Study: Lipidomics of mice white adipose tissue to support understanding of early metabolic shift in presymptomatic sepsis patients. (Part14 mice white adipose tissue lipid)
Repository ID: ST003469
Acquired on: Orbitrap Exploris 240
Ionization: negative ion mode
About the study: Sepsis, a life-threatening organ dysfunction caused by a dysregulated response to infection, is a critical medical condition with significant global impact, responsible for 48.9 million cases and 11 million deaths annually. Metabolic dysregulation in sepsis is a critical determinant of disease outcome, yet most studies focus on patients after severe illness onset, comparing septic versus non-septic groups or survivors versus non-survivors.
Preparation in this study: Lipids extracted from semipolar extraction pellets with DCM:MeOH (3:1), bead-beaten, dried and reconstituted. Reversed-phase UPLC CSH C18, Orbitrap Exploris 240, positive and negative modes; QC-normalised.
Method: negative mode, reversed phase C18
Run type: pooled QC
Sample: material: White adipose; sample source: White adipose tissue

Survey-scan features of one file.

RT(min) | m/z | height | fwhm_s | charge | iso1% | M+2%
5.32 | 809.133 | 3.5e6 | 8 | - | - | -
5.32 | 831.112 | 9.4e5 | 9 | - | - | -
5.32 | 817.142 | 7.5e5 | 7 | 1 | 61 | -
5.32 | 938.041 | 4.3e5 | 9 | - | - | -
5.33 | 876.037 | 1.1e6 | 8 | 1 | 54 | -
5.33 | 785.111 | 1.1e6 | 8 | - | - | -
5.33 | 905.976 | 3.9e5 | 4 | - | - | -
5.34 | 819.068 | 4.3e5 | 4 | - | - | -
5.35 | 808.037 | 5.5e5 | 5 | - | - | -
5.36 | 810.036 | 5.7e5 | 5 | - | - | -
5.36 | 848.545 | 5.3e5 | 7 | 1 | 67 | -
5.36 | 800.142 | 3.8e5 | 6 | - | - | -
5.36 | 898.557 | 3.6e5 | 5 | 1 | 66 | -
5.37 | 924.056 | 1.2e6 | 7 | 1 | 87 | 100
5.37 | 934.080 | 7.7e5 | 6 | 1 | 83 | 78
5.37 | 905.127 | 4.6e5 | 7 | 1 | 89 | 80
5.38 | 949.160 | 5.7e5 | 5 | 1 | 82 | 69
5.38 | 871.144 | 3.6e5 | 7 | 1 | 83 | -
5.40 | 729.178 | 2.7e6 | 17 | 1 | 74 | 55
5.40 | 655.067 | 1.5e6 | 5 | 1 | 60 | 46
5.40 | 827.227 | 3.4e5 | 6 | 1 | 62 | -
5.40 | 847.156 | 3.3e5 | 7 | - | - | -
5.41 | 1007.148 | 2.5e6 | 7 | 1 | 84 | 89
5.41 | 727.108 | 6.6e5 | 6 | 1 | 61 | 56
5.41 | 786.181 | 4.6e5 | 7 | - | - | -
5.41 | 544.458 | 4.5e5 | 5 | - | - | -
5.41 | 806.193 | 4.3e5 | 14 | - | - | -
5.41 | 787.177 | 4.2e5 | 7 | 1 | 45 | -
5.41 | 953.210 | 3.9e5 | 5 | 1 | 95 | 92
5.41 | 440.888 | 3.5e5 | 27 | - | - | -
5.42 | 875.146 | 2.8e6 | 5 | 1 | 87 | 74
5.42 | 956.152 | 2.2e6 | 6 | 1 | 86 | 84
5.42 | 1028.049 | 2.2e6 | 7 | 1 | 88 | 105
5.42 | 939.160 | 2.0e6 | 5 | 1 | 80 | 73
5.42 | 814.040 | 2.0e6 | 8 | 1 | 59 | 54
5.42 | 817.166 | 9.9e5 | 6 | 1 | 69 | 49
5.42 | 741.213 | 9.8e5 | 6 | 1 | 73 | -
5.42 | 1438.302 | 9.3e5 | 6 | 1 | 132 | -
5.42 | 1448.331 | 7.5e5 | 6 | 1 | 134 | -
5.42 | 835.166 | 5.8e5 | 5 | 1 | 67 | 64
5.42 | 299.043 | 4.7e5 | 5 | - | - | -
5.42 | 848.151 | 3.9e5 | 7 | 1 | 34 | -
5.43 | 842.128 | 3.3e6 | 6 | 1 | 66 | 46
5.43 | 297.047 | 3.2e6 | 5 | - | - | -
5.43 | 1020.018 | 2.2e6 | 7 | 1 | 74 | 60
5.43 | 1018.020 | 1.6e6 | 7 | 1 | 87 | -
5.43 | 812.041 | 1.6e6 | 8 | 1 | 63 | -
5.43 | 371.066 | 1.2e6 | 6 | 1 | 36 | 17
5.43 | 1038.077 | 8.6e5 | 8 | 1 | 85 | 90
5.43 | 882.054 | 6.9e5 | 5 | - | - | -
5.43 | 298.047 | 6.4e5 | 5 | - | - | -
5.43 | 1430.273 | 5.0e5 | 6 | 1 | 92 | 71
5.43 | 225.025 | 4.7e5 | 5 | - | - | -
5.43 | 856.180 | 4.7e5 | 7 | 1 | 85 | 61
5.43 | 240.059 | 3.9e5 | 19 | - | - | -
5.43 | 704.466 | 3.6e5 | 6 | 1 | 51 | -
5.44 | 929.132 | 2.5e6 | 7 | 1 | 80 | 105
5.44 | 785.180 | 6.7e5 | 7 | - | - | -
5.44 | 846.155 | 4.5e5 | 7 | - | - | -
5.44 | 793.171 | 3.9e5 | 5 | 1 | 73 | 91
5.45 | 849.111 | 1.9e6 | 6 | 1 | 77 | 61
5.45 | 445.084 | 4.4e5 | 16 | 1 | 35 | -
5.46 | 883.054 | 4.7e5 | 5 | - | - | -
5.49 | 799.139 | 5.3e5 | 8 | - | - | -
5.49 | 818.068 | 5.1e5 | 6 | 1 | 67 | 105
5.49 | 801.139 | 3.3e5 | 8 | - | - | -
5.50 | 885.054 | 6.8e5 | 28 | - | - | -
5.52 | 893.089 | 1.2e6 | 12 | - | - | -
5.52 | 886.055 | 7.5e5 | 15 | 1 | 56 | -
5.52 | 925.505 | 3.5e5 | 6 | 1 | 65 | -
5.53 | 953.122 | 1.9e6 | 18 | 1 | 90 | 89
5.53 | 894.085 | 1.4e6 | 12 | 1 | 60 | -
5.53 | 793.136 | 6.6e5 | 6 | 1 | 28 | -
5.53 | 901.038 | 4.3e5 | 6 | 1 | 73 | 63
5.53 | 798.528 | 3.7e5 | 6 | 1 | 36 | -
5.54 | 815.139 | 1.1e6 | 6 | 1 | 69 | 56
5.54 | 833.035 | 1.0e6 | 6 | - | - | -
5.54 | 876.038 | 9.1e5 | 7 | 1 | 65 | -
5.54 | 834.037 | 8.6e5 | 6 | - | - | -
5.54 | 928.013 | 5.3e5 | 6 | 1 | 84 | 106
5.54 | 1079.984 | 3.3e5 | 5 | 1 | 65 | -
5.55 | 1487.286 | 1.7e6 | 5 | 1 | 133 | -
5.55 | 671.099 | 1.4e6 | 6 | - | - | -
5.55 | 653.088 | 1.1e6 | 6 | 1 | 48 | 43
5.55 | 811.128 | 1.0e6 | 6 | 1 | 62 | 44
5.55 | 835.033 | 9.4e5 | 5 | 1 | 56 | 46
5.55 | 893.012 | 6.3e5 | 5 | 1 | 44 | -
5.55 | 891.008 | 5.6e5 | 6 | 1 | 51 | -
5.55 | 938.043 | 5.2e5 | 6 | 1 | 74 | 64
5.55 | 866.007 | 5.1e5 | 6 | 1 | 79 | -
5.55 | 802.124 | 3.9e5 | 5 | - | - | -
5.55 | 828.096 | 3.4e5 | 6 | 1 | 62 | -
5.56 | 902.113 | 9.9e5 | 11 | 1 | 80 | -
5.56 | 673.097 | 5.8e5 | 6 | 1 | 51 | -
5.56 | 831.112 | 5.5e5 | 6 | - | - | -
5.59 | 819.137 | 5.4e5 | 10 | 1 | 66 | -
5.60 | 692.466 | 2.7e6 | 7 | 1 | 44 | 11
5.60 | 904.113 | 7.8e5 | 11 | 1 | 58 | -
5.61 | 774.529 | 1.0e6 | 8 | 1 | 44 | 14
5.61 | 939.161 | 4.1e5 | 10 | 1 | 91 | -
5.61 | 953.210 | 3.3e5 | 5 | 1 | 75 | 70
5.62 | 896.085 | 6.8e5 | 13 | 1 | 47 | 42
5.63 | 206.973 | 1.3e6 | 31 | 1 | 7 | -
5.64 | 1020.018 | 3.1e6 | 8 | 1 | 66 | 58
5.64 | 1000.130 | 4.9e5 | 5 | 1 | 80 | 45
5.64 | 999.132 | 4.1e5 | 7 | - | - | -
5.64 | 1053.131 | 3.3e5 | 6 | 1 | 99 | -
5.66 | 1007.148 | 3.2e6 | 8 | 1 | 85 | -
5.66 | 956.153 | 2.8e6 | 6 | 1 | 80 | 82
5.66 | 929.132 | 2.4e6 | 9 | 1 | 76 | 97
5.66 | 1018.020 | 2.3e6 | 8 | 1 | 85 | -
5.66 | 849.111 | 2.1e6 | 5 | 1 | 75 | 59
5.66 | 877.147 | 7.5e5 | 7 | - | - | -
5.66 | 1066.025 | 5.4e5 | 6 | 1 | 77 | 57
5.66 | 1026.060 | 3.8e5 | 6 | 1 | 88 | -
5.66 | 1068.115 | 3.4e5 | 7 | - | - | -
5.67 | 1038.078 | 3.6e6 | 6 | 1 | 85 | 75
5.67 | 821.115 | 7.1e5 | 7 | - | - | -
5.67 | 822.116 | 6.4e5 | 7 | 1 | 70 | 43
5.67 | 983.051 | 6.0e5 | 6 | 1 | 77 | 98
5.67 | 1055.129 | 5.5e5 | 7 | 1 | 80 | 67
5.67 | 965.157 | 4.4e5 | 5 | 1 | 82 | 83
5.67 | 1064.027 | 4.1e5 | 6 | 1 | 95 | -
5.68 | 1015.084 | 6.0e5 | 6 | 1 | 56 | -
5.68 | 1014.086 | 5.2e5 | 7 | - | - | -
5.69 | 883.534 | 3.0e6 | 7 | 1 | 55 | 17
5.69 | 219.845 | 4.3e5 | 16 | - | - | -
5.69 | 731.065 | 3.7e5 | 7 | - | - | -
5.70 | 1013.087 | 5.0e5 | 5 | - | - | -
5.71 | 210.950 | 3.3e5 | 30 | - | - | -
5.72 | 824.544 | 1.0e6 | 7 | 1 | 51 | -
5.72 | 760.491 | 4.5e5 | 5 | 1 | 43 | -
5.72 | 808.135 | 3.4e5 | 5 | 1 | 60 | -
5.73 | 848.040 | 2.8e6 | 6 | 1 | 69 | 85
5.73 | 838.011 | 2.7e6 | 6 | 1 | 61 | 99
5.73 | 857.131 | 2.1e6 | 6 | 1 | 70 | -
5.73 | 870.001 | 1.8e6 | 6 | 1 | 58 | 47
5.73 | 868.003 | 1.7e6 | 5 | 1 | 64 | -
5.73 | 779.116 | 1.6e6 | 5 | 1 | 70 | 86
5.73 | 873.159 | 1.3e6 | 28 | - | - | -
5.73 | 858.069 | 1.1e6 | 6 | 1 | 47 | 40
5.73 | 861.107 | 9.6e5 | 6 | 1 | 64 | 35
5.73 | 882.058 | 7.7e5 | 10 | - | - | -
5.73 | 793.136 | 6.8e5 | 5 | 1 | 29 | -
5.73 | 874.560 | 4.9e5 | 12 | - | - | -
5.73 | 653.088 | 4.1e5 | 6 | - | - | -
5.73 | 807.137 | 3.6e5 | 3 | - | - | -
5.73 | 669.120 | 3.6e5 | 8 | - | - | -
5.74 | 829.115 | 3.3e6 | 6 | 1 | 70 | 58
5.74 | 884.054 | 1.1e6 | 28 | - | - | -
5.74 | 919.074 | 8.0e5 | 5 | 1 | 64 | 64
5.74 | 801.119 | 4.6e5 | 6 | - | - | -
5.75 | 655.067 | 1.3e6 | 6 | 1 | 54 | 44
5.75 | 942.025 | 8.3e5 | 5 | 1 | 84 | -
5.75 | 829.980 | 8.0e5 | 6 | 1 | 54 | 57
5.75 | 979.129 | 7.6e5 | 6 | 1 | 77 | 91
5.75 | 880.153 | 7.3e5 | 5 | 1 | 70 | 56
5.75 | 948.025 | 5.9e5 | 5 | 1 | 77 | 54
5.75 | 927.968 | 4.8e5 | 6 | 1 | 90 | -
5.75 | 806.534 | 4.6e5 | 7 | 1 | 49 | -
5.76 | 747.115 | 2.0e6 | 4 | 1 | 48 | 22
5.76 | 727.107 | 1.6e6 | 6 | 1 | 62 | 49
5.76 | 952.051 | 1.6e6 | 5 | 1 | 71 | 95
5.76 | 944.020 | 1.1e6 | 5 | 1 | 65 | 59
5.76 | 937.998 | 1.0e6 | 6 | 1 | 71 | 86
5.76 | 853.136 | 8.8e5 | 5 | 1 | 77 | 101
5.76 | 962.080 | 8.0e5 | 5 | 1 | 72 | -
5.76 | 990.027 | 7.1e5 | 5 | 1 | 58 | 47
5.76 | 929.967 | 6.2e5 | 6 | 1 | 68 | 62
5.76 | 827.982 | 5.9e5 | 6 | 1 | 65 | -
5.76 | 988.029 | 5.1e5 | 6 | 1 | 89 | -
5.76 | 979.998 | 4.0e5 | 5 | 1 | 61 | 56
5.81 | 935.126 | 8.5e5 | 8 | - | - | -
5.81 | 965.156 | 6.0e5 | 6 | - | - | -
5.81 | 1066.026 | 4.2e5 | 7 | 1 | 71 | 67
5.81 | 952.140 | 4.2e5 | 10 | - | - | -
5.81 | 595.101 | 3.6e5 | 6 | 1 | 39 | -
5.82 | 964.078 | 7.7e5 | 10 | 1 | 60 | 43
5.82 | 983.051 | 6.9e5 | 6 | - | - | -
5.82 | 680.466 | 6.2e5 | 6 | 1 | 43 | 12
5.82 | 1055.130 | 4.4e5 | 6 | 1 | 69 | 63
5.82 | 1052.130 | 4.0e5 | 7 | 1 | 105 | 84
5.83 | 966.158 | 5.9e5 | 5 | 1 | 69 | 49
5.83 | 1026.061 | 5.5e5 | 6 | 1 | 92 | -
5.83 | 1065.029 | 3.8e5 | 6 | - | - | -
5.83 | 1055.996 | 3.5e5 | 8 | 1 | 69 | -
5.83 | 1064.027 | 3.4e5 | 7 | - | - | -
5.84 | 849.111 | 3.3e6 | 6 | 1 | 70 | 57
5.84 | 875.147 | 2.1e6 | 8 | 1 | 72 | 64
5.84 | 821.113 | 9.9e5 | 6 | 1 | 77 | 70
5.84 | 985.049 | 8.2e5 | 5 | 1 | 70 | 40
5.84 | 984.051 | 7.1e5 | 6 | - | - | -
5.84 | 731.064 | 4.7e5 | 6 | 1 | 68 | 64
5.84 | 733.549 | 4.5e5 | 6 | 1 | 40 | -
5.84 | 936.123 | 4.5e5 | 7 | 1 | 55 | 28
5.84 | 1016.025 | 3.5e5 | 8 | 1 | 70 | -
5.85 | 1002.053 | 3.3e5 | 8 | 1 | 61 | -
5.86 | 1000.057 | 3.3e5 | 7 | - | - | -
5.87 | 778.044 | 3.4e6 | 5 | 1 | 54 | 99
5.87 | 788.073 | 3.3e6 | 5 | 1 | 62 | 70
